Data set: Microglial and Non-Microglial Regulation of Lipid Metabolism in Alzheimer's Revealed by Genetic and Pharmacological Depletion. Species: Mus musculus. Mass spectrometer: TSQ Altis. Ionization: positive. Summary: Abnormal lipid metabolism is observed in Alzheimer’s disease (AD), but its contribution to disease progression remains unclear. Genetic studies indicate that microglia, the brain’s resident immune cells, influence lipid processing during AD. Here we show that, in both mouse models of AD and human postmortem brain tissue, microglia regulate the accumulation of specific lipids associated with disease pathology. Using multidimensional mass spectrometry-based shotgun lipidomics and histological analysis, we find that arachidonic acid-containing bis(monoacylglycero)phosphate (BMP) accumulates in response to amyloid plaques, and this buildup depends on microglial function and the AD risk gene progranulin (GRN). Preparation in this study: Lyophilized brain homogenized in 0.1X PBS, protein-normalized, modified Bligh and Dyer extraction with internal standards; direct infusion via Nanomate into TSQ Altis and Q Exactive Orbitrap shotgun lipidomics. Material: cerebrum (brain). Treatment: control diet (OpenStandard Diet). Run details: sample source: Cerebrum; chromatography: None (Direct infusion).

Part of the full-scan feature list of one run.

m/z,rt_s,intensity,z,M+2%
676.1,4,1.0e6,-,-
710.7,4,2.2e5,-,-
546.6,4,1.6e5,-,-
655.7,6,3.9e5,-,-
622.7,6,2.6e5,-,-
584.5,7,6.0e5,-,-
572.1,7,2.0e5,-,-
610.8,8,2.8e5,-,-
662.6,9,6.9e5,-,-
672.7,9,3.8e5,-,-
595.8,10,2.5e5,-,-
618.1,10,4.4e5,-,-
514.8,10,1.6e5,-,-
717.3,12,2.3e5,-,-
529.7,12,2.0e5,-,-
754.2,13,4.8e5,-,-
642.8,13,3.1e5,-,-
671.8,13,1.9e5,-,-
